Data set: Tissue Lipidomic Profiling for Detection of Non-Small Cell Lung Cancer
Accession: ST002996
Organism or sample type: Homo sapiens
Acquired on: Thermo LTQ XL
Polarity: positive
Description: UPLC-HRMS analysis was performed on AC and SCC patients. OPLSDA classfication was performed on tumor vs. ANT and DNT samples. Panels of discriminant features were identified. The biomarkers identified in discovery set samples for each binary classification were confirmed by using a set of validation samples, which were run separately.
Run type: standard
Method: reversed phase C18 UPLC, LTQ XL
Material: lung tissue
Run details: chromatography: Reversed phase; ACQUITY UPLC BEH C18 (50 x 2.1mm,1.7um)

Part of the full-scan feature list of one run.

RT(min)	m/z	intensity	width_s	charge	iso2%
11.94	392.287	1.8e5	43	-	-
11.94	167.118	1.6e5	27	-	-
11.96	367.121	1.6e5	19	-	-
11.96	222.134	1.5e5	23	-	-
11.98	133.076	2.1e5	308	-	-
11.98	621.562	1.9e5	16	-	-
11.98	145.076	1.7e5	21	-	-
11.98	241.180	1.7e5	16	-	-
11.98	737.545	1.7e5	25	-	-
11.98	283.263	1.6e5	9	-	-
11.98	268.227	1.6e5	21	-	-
12.00	116.082	3.5e5	620	-	-
12.00	246.101	2.2e5	147	-	-
12.00	360.323	1.9e5	52	-	-
12.00	240.232	1.5e5	28	-	-
12.02	108.056	1.8e5	86	-	-
12.02	121.076	1.7e5	12	-	-
12.04	586.540	3.2e5	32	-	-
12.04	338.267	2.5e5	597	-	-
12.04	726.461	2.3e5	48	-	-
12.04	299.062	1.8e5	18	-	-
12.04	166.123	1.6e5	23	-	-
12.06	217.108	2.3e5	41	-	-
12.06	552.506	1.9e5	23	-	-
12.06	201.148	1.7e5	19	-	-
12.06	281.247	1.6e5	42	-	-
12.06	149.107	1.6e5	41	-	-
12.06	722.648	1.4e5	9	-	-
12.10	152.118	1.9e5	6	-	-
12.10	280.162	1.4e5	23	-	-
12.12	127.087	3.6e5	788	-	-
12.12	164.118	2.1e5	27	-	-
12.12	665.582	2.0e5	123	-	-
12.12	143.118	1.9e5	55	-	-
12.12	176.118	1.7e5	100	-	-
12.12	179.118	1.7e5	27	-	-
12.12	356.316	1.7e5	49	-	-
12.12	213.113	1.3e5	23	-	-
12.14	173.082	2.2e5	301	-	-
12.14	168.102	1.5e5	14	-	-
